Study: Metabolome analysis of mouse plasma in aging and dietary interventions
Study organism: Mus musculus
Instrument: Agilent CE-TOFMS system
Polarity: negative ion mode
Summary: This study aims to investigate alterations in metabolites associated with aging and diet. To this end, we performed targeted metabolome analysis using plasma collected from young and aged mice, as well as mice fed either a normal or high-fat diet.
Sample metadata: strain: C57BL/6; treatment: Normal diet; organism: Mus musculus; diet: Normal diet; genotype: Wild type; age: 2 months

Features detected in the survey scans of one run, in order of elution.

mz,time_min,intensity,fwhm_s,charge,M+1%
92.335,6.46,3.1e3,5,-,-
60.595,6.47,3.8e3,7,-,-
60.758,6.47,3.1e3,10,-,-
118.869,6.47,1.6e3,7,-,-
61.782,6.47,1.4e3,5,-,-
120.459,6.48,4.1e3,7,-,-
61.093,6.50,3.2e3,4,-,-
682.023,6.50,1.5e3,11,-,-
194.993,6.51,3.1e3,5,-,-
92.648,6.52,1.7e3,6,-,-
60.894,6.54,2.7e3,7,-,-
118.964,6.54,1.7e3,5,-,-
60.844,6.55,2.8e3,7,-,-
120.990,6.56,2.3e3,4,-,-
194.988,6.57,3.2e3,5,-,-
77.023,6.59,1.8e3,7,-,-
94.992,6.59,1.6e3,18,-,-
106.021,6.59,1.6e3,5,-,-
92.582,6.61,1.7e3,7,-,-
59.954,6.62,7.3e3,7,-,-
60.862,6.62,2.8e3,8,-,-
61.253,6.62,2.2e3,5,-,-
59.895,6.64,8.4e3,4,-,-
60.166,6.64,7.1e3,15,-,-
60.206,6.64,6.3e3,5,-,-
122.041,6.65,2.5e3,9,-,-
121.598,6.65,1.6e3,7,-,-
120.172,6.66,7.4e3,7,-,-
60.550,6.66,3.7e3,4,-,-
61.581,6.66,1.6e3,6,-,-
120.267,6.67,5.6e3,3,-,-
58.731,6.67,4.2e3,9,-,-
61.372,6.67,2.0e3,5,-,-
123.989,6.67,1.9e3,5,-,-
118.261,6.68,2.0e3,9,-,-
121.367,6.70,2.0e3,11,-,-
118.957,6.70,1.7e3,7,-,-
58.615,6.71,3.8e3,7,-,-
118.046,6.71,1.9e3,9,-,-
118.792,6.71,1.7e3,7,-,-
62.094,6.71,1.4e3,5,-,-
121.508,6.72,1.9e3,5,-,-
344.983,6.72,1.5e3,9,-,-
92.189,6.74,4.9e3,5,-,-
294.981,6.74,2.5e3,31,-,-
682.029,6.74,1.5e3,9,-,-
60.482,6.76,4.4e3,8,-,-
124.040,6.76,2.5e3,5,-,-
60.563,6.77,3.6e3,6,-,-
194.988,6.77,3.2e3,17,-,-
120.280,6.78,5.3e3,5,-,-
58.909,6.78,4.0e3,9,-,-
92.519,6.78,2.1e3,6,-,-
118.185,6.79,2.2e3,7,-,-
121.470,6.79,1.8e3,6,-,-
123.989,6.79,1.8e3,3,-,-
118.754,6.79,1.7e3,4,-,-
72.995,6.79,1.6e3,54,-,-
164.055,6.79,1.4e3,158,-,-
65.997,6.81,1.4e3,9,-,-
92.313,6.82,3.5e3,5,-,-
61.883,6.82,1.4e3,7,-,-
682.020,6.84,1.6e3,12,-,-
124.035,6.85,2.4e3,17,-,-
121.623,6.85,1.7e3,6,-,-
92.269,6.86,4.0e3,7,-,-
61.417,6.86,1.8e3,5,-,-
94.993,6.86,1.7e3,15,-,-
92.290,6.87,3.7e3,8,-,-
120.868,6.87,2.6e3,7,-,-
61.153,6.87,2.5e3,5,-,-
118.932,6.87,1.7e3,5,-,-
62.130,6.87,1.3e3,7,-,-
120.280,6.88,5.3e3,6,-,-
58.913,6.88,4.4e3,4,-,-
344.976,6.88,1.5e3,16,-,-
121.720,6.88,1.5e3,11,-,-
121.765,6.89,1.4e3,5,-,-
58.722,6.90,4.2e3,4,-,-
58.865,6.90,4.2e3,6,-,-
122.041,6.90,2.5e3,6,-,-
61.221,6.90,2.3e3,8,-,-
61.358,6.90,1.9e3,4,-,-
118.717,6.90,1.8e3,4,-,-
61.664,6.90,1.6e3,7,-,-
61.919,6.90,1.3e3,7,-,-
120.548,6.91,3.7e3,7,-,-
92.514,6.92,2.1e3,7,-,-
60.613,6.94,3.5e3,5,-,-
134.043,6.94,2.9e3,130,-,-
60.166,6.95,6.9e3,18,-,-
94.016,6.95,4.6e3,120,-,-
61.805,6.95,1.5e3,7,-,-
121.290,6.96,2.1e3,7,-,-
61.586,6.96,1.7e3,5,-,-
94.995,6.96,1.4e3,7,-,-
61.289,6.97,2.2e3,4,-,-
92.195,6.98,5.0e3,8,-,-
118.780,6.98,1.7e3,4,-,-
61.162,6.99,2.4e3,3,-,-
61.755,6.99,1.5e3,5,-,-
121.893,6.99,1.4e3,5,-,-
118.096,7.00,1.9e3,5,-,-
120.172,7.03,7.1e3,16,-,-
92.223,7.03,4.8e3,7,-,-
120.759,7.03,2.9e3,5,-,-
60.912,7.04,2.6e3,7,-,-
121.964,7.04,1.4e3,6,-,-
120.957,7.06,2.6e3,9,-,-
89.027,7.06,1.3e3,10,-,-
60.695,7.07,3.4e3,5,-,-
62.027,7.07,2.4e3,8,-,-
61.194,7.07,2.3e3,4,-,-
92.313,7.08,3.4e3,7,-,-
61.792,7.08,1.4e3,4,-,-
58.598,7.09,3.5e3,7,-,-
92.291,7.10,3.5e3,6,-,-
58.524,7.10,2.6e3,9,-,-
682.022,7.10,1.7e3,19,-,-
61.664,7.10,1.6e3,7,-,-
94.991,7.10,1.6e3,13,-,-
121.335,7.11,1.9e3,6,-,-
66.001,7.11,1.3e3,8,-,-
92.335,7.13,3.1e3,10,-,-
60.554,7.14,3.9e3,8,-,-
124.035,7.14,2.5e3,19,-,-
121.431,7.15,1.9e3,4,-,-
118.003,7.15,1.8e3,6,-,-
194.988,7.16,3.0e3,25,-,-
294.981,7.17,2.1e3,43,-,-
61.645,7.17,1.6e3,9,-,-
121.495,7.19,1.8e3,5,-,-
59.945,7.20,7.6e3,17,-,-
60.202,7.20,6.5e3,8,-,-
58.971,7.20,4.2e3,6,-,-
120.625,7.20,3.4e3,6,-,-
60.184,7.21,6.6e3,9,-,-
121.175,7.21,2.3e3,6,-,-
118.210,7.21,2.0e3,9,-,-
58.829,7.23,4.1e3,11,-,-
60.835,7.23,2.8e3,3,-,-
122.036,7.23,2.6e3,5,-,-
118.933,7.23,1.6e3,5,-,-
61.691,7.23,1.5e3,6,-,-
60.238,7.24,5.7e3,5,-,-
61.135,7.24,2.5e3,5,-,-
61.271,7.24,2.2e3,4,-,-
118.223,7.24,1.9e3,4,-,-
61.094,7.25,3.0e3,8,-,-
60.885,7.25,2.7e3,3,-,-
92.447,7.27,2.4e3,6,-,-
106.021,7.27,1.8e3,6,-,-
60.949,7.28,2.4e3,6,-,-
118.185,7.28,2.1e3,5,-,-
118.552,7.28,1.8e3,11,-,-
344.976,7.29,1.4e3,11,-,-
154.999,7.30,1.6e3,8,-,-
61.856,7.31,1.4e3,5,-,-
60.184,7.33,6.9e3,6,-,-
122.099,7.33,1.4e3,5,-,-
120.631,7.34,3.4e3,6,-,-
120.280,7.35,5.3e3,5,-,-
92.705,7.35,1.4e3,5,-,-
60.202,7.36,6.2e3,4,-,-
120.817,7.37,2.6e3,7,-,-
121.483,7.37,1.8e3,7,-,-
121.213,7.38,2.5e3,9,-,-
119.974,7.39,6.3e3,5,-,-
62.024,7.39,2.2e3,5,-,-
128.999,7.39,1.5e3,9,-,-
59.918,7.40,8.2e3,7,-,-
121.406,7.40,1.8e3,3,-,-
106.021,7.40,1.6e3,11,-,-
118.868,7.40,1.5e3,3,-,-
61.828,7.40,1.4e3,5,-,-
60.604,7.41,3.6e3,5,-,-
118.430,7.41,1.9e3,6,-,-
155.003,7.41,1.4e3,35,-,-
58.971,7.43,4.2e3,4,-,-
61.718,7.43,1.6e3,6,-,-
60.229,7.44,6.2e3,6,-,-
60.328,7.44,5.2e3,5,-,-
120.638,7.44,3.3e3,5,-,-
118.286,7.44,1.9e3,5,-,-
60.373,7.47,5.0e3,5,-,-
118.438,7.47,1.9e3,7,-,-
150.048,7.47,1.8e3,51,-,-
92.358,7.48,3.1e3,6,-,-
122.151,7.48,1.3e3,4,-,-
134.044,7.49,2.5e3,34,-,-
117.958,7.49,1.6e3,7,-,-
72.990,7.49,1.3e3,6,-,-
98.971,7.50,4.1e3,5,-,-
106.024,7.50,1.9e3,35,-,-
120.650,7.53,3.2e3,5,-,-
60.703,7.53,3.1e3,5,-,-
61.093,7.53,3.0e3,15,-,-
60.772,7.53,3.0e3,8,-,-
118.932,7.55,1.8e3,6,-,-
61.472,7.56,1.8e3,5,-,-
129.003,7.58,1.6e3,11,-,-
92.189,7.60,5.5e3,6,-,-
61.545,7.60,1.8e3,4,-,-
61.217,7.62,2.2e3,5,-,-
121.278,7.62,2.0e3,5,-,-
120.369,7.63,4.5e3,7,-,-
121.245,7.63,2.1e3,5,-,-
120.446,7.66,4.2e3,7,-,-
60.563,7.66,3.7e3,5,-,-
120.714,7.66,3.0e3,8,-,-
62.032,7.66,2.3e3,4,-,-
118.222,7.66,1.9e3,8,-,-
60.427,7.67,4.6e3,7,-,-
92.313,7.67,3.3e3,10,-,-
194.993,7.68,2.5e3,10,-,-
72.994,7.68,1.5e3,33,-,-
121.341,7.69,2.0e3,4,-,-
61.454,7.69,1.9e3,7,-,-
59.917,7.70,8.1e3,3,-,-
61.162,7.70,2.4e3,4,-,-
118.615,7.72,1.9e3,4,-,-
98.971,7.73,4.7e3,34,-,-
124.040,7.75,2.3e3,11,-,-
118.412,7.75,1.9e3,5,-,-
92.642,7.76,1.7e3,3,-,-
121.964,7.76,1.3e3,5,-,-
118.970,7.77,1.7e3,7,-,-
62.028,7.78,2.4e3,11,-,-
118.640,7.79,1.6e3,5,-,-
59.944,7.80,7.7e3,7,-,-
120.241,7.80,5.7e3,5,-,-
61.390,7.80,1.9e3,5,-,-
121.861,7.80,1.4e3,5,-,-
74.941,7.80,1.4e3,21,-,-
120.996,7.82,2.4e3,8,-,-
118.932,7.83,1.8e3,13,-,-
121.508,7.83,1.8e3,7,-,-
61.856,7.83,1.4e3,4,-,-
58.941,7.84,4.4e3,5,-,-
58.691,7.84,4.1e3,6,-,-
120.759,7.84,2.7e3,7,-,-
118.831,7.84,1.5e3,5,-,-
60.184,7.85,6.8e3,21,-,-
60.305,7.85,5.3e3,6,-,-
61.440,7.85,1.9e3,4,-,-
61.308,7.86,2.2e3,4,-,-
120.286,7.87,5.1e3,9,-,-
118.185,7.87,1.9e3,7,-,-
61.991,7.88,4.5e3,5,-,-
120.618,7.89,3.4e3,4,-,-
61.709,7.89,1.5e3,7,-,-
61.929,7.89,1.3e3,5,-,-
92.335,7.90,3.2e3,8,-,-
118.514,7.92,1.6e3,8,-,-
91.036,7.92,1.4e3,4,-,-
60.753,7.93,3.0e3,5,-,-
134.047,7.93,2.1e3,7,-,-
120.357,7.94,4.7e3,3,-,-
92.223,7.94,4.2e3,9,-,-
61.714,7.94,1.7e3,6,-,-
124.035,7.95,2.1e3,13,-,-
60.355,7.96,5.0e3,5,-,-
60.418,7.96,4.7e3,7,-,-
58.802,7.98,4.2e3,6,-,-
118.926,7.99,1.7e3,5,-,-
58.691,8.02,4.3e3,7,-,-
58.731,8.02,4.2e3,7,-,-
121.560,8.02,1.5e3,6,-,-
91.042,8.03,2.5e3,4,-,-
77.023,8.03,1.9e3,18,-,-
92.379,8.04,2.9e3,6,-,-
60.577,8.08,3.7e3,4,-,-
194.988,8.08,2.0e3,12,-,-
61.654,8.09,1.5e3,5,-,-
120.881,8.12,2.4e3,9,-,-
124.040,8.13,2.0e3,6,-,-
194.993,8.14,2.0e3,9,-,-
121.380,8.14,1.8e3,3,-,-
106.025,8.14,1.7e3,34,-,-
92.189,8.15,4.6e3,6,-,-
58.941,8.15,4.6e3,15,-,-
61.994,8.15,4.2e3,5,-,-
92.268,8.15,3.8e3,6,-,-
118.172,8.16,1.8e3,7,-,-
120.305,8.17,4.8e3,5,-,-
120.485,8.17,3.9e3,7,-,-
61.244,8.17,2.0e3,5,-,-
61.961,8.17,1.4e3,7,-,-
60.184,8.18,6.7e3,7,-,-
60.590,8.19,3.6e3,4,-,-
92.313,8.22,3.1e3,5,-,-
60.310,8.24,5.2e3,7,-,-
118.229,8.24,1.9e3,5,-,-
118.261,8.24,1.9e3,5,-,-
61.787,8.24,1.4e3,3,-,-
118.812,8.25,1.5e3,5,-,-
60.166,8.26,6.9e3,47,-,-
60.627,8.26,3.5e3,4,-,-
60.238,8.27,5.8e3,7,-,-
60.726,8.27,3.1e3,7,-,-
62.024,8.27,2.2e3,5,-,-
121.457,8.27,1.7e3,5,-,-
62.089,8.27,1.3e3,5,-,-
58.878,8.28,4.3e3,7,-,-
61.385,8.28,1.9e3,5,-,-
61.445,8.28,1.9e3,9,-,-
121.200,8.29,2.1e3,5,-,-
118.533,8.29,1.7e3,4,-,-
61.705,8.29,1.5e3,3,-,-
61.117,8.31,2.6e3,5,-,-
128.998,8.31,2.2e3,59,-,-
61.609,8.31,1.7e3,9,-,-
121.713,8.31,1.4e3,5,-,-
61.281,8.32,2.1e3,6,-,-
118.901,8.32,1.5e3,6,-,-
92.604,8.32,1.5e3,5,-,-
60.143,8.33,7.1e3,5,-,-
98.968,8.33,4.2e3,10,-,-
120.708,8.33,2.9e3,5,-,-
118.932,8.33,1.6e3,7,-,-
120.172,8.34,6.7e3,17,-,-
119.980,8.34,6.1e3,4,-,-
121.482,8.34,1.6e3,7,-,-
118.494,8.35,1.8e3,6,-,-
194.988,8.35,1.7e3,6,-,-
118.856,8.35,1.5e3,8,-,-
120.472,8.36,3.8e3,4,-,-
73.029,8.37,1.5e3,61,-,-
120.280,8.38,5.1e3,7,-,-
121.213,8.38,2.2e3,5,-,-
77.021,8.38,1.4e3,11,-,-
92.245,8.39,4.2e3,7,-,-
65.998,8.39,1.4e3,6,-,-
58.847,8.41,4.2e3,5,-,-
72.994,8.41,1.8e3,19,-,-
119.949,8.42,6.2e3,5,-,-
92.224,8.42,4.0e3,6,-,-
120.765,8.42,2.9e3,4,-,-
117.952,8.42,1.4e3,4,-,-
77.997,8.44,4.9e3,171,-,-
98.971,8.45,4.5e3,19,-,-
60.437,8.45,4.3e3,5,-,-
60.790,8.45,2.9e3,5,-,-
118.514,8.45,1.9e3,5,-,-
62.031,8.46,2.4e3,5,-,-
118.134,8.47,1.8e3,4,-,-
60.676,8.48,3.3e3,5,-,-
60.899,8.48,2.5e3,5,-,-
60.699,8.49,3.2e3,7,-,-
61.353,8.49,2.0e3,7,-,-
92.335,8.51,3.0e3,7,-,-
60.871,8.51,2.6e3,5,-,-
118.627,8.51,1.6e3,7,-,-
121.700,8.51,1.5e3,3,-,-
121.810,8.51,1.4e3,5,-,-
124.035,8.52,2.2e3,29,-,-
61.427,8.52,1.8e3,8,-,-
655.992,8.52,1.6e3,82,-,-
60.708,8.53,2.9e3,5,-,-
129.003,8.53,1.9e3,7,-,-
92.581,8.53,1.7e3,5,-,-
61.956,8.53,1.3e3,5,-,-
61.217,8.54,2.3e3,5,-,-
121.553,8.54,1.7e3,6,-,-
80.976,8.55,2.8e3,76,-,-
61.144,8.55,2.5e3,7,-,-
118.849,8.55,1.6e3,5,-,-
117.958,8.55,1.4e3,6,-,-
60.265,8.56,5.4e3,7,-,-
118.539,8.56,1.7e3,9,-,-
95.997,8.56,1.6e3,5,-,-
61.581,8.56,1.6e3,5,-,-
61.892,8.56,1.4e3,7,-,-
92.229,8.57,4.0e3,7,-,-
134.047,8.58,1.8e3,6,-,-
61.677,8.58,1.6e3,5,-,-
118.273,8.59,1.8e3,3,-,-
118.223,8.61,1.8e3,5,-,-
656.003,8.61,1.4e3,3,-,-
92.246,8.62,3.9e3,4,-,-
121.437,8.62,1.8e3,4,-,-
74.939,8.63,7.6e3,3,-,-
98.968,8.63,7.2e3,9,-,-
69.967,8.63,5.5e3,24,-,-
92.481,8.63,2.1e3,5,-,-
123.988,8.65,5.3e3,4,-,-
683.010,8.65,2.2e3,3,-,-
61.508,8.65,1.8e3,5,-,-
118.881,8.65,1.8e3,7,-,-
120.235,8.66,5.8e3,4,-,-
58.815,8.66,4.2e3,5,-,-
122.045,8.66,2.6e3,5,-,-
118.349,8.66,1.8e3,7,-,-
61.746,8.66,1.6e3,8,-,-
121.687,8.66,1.5e3,5,-,-
121.855,8.66,1.4e3,6,-,-
58.642,8.67,3.9e3,5,-,-
118.907,8.67,1.6e3,6,-,-
61.856,8.67,1.5e3,12,-,-
66.000,8.67,1.4e3,18,-,-
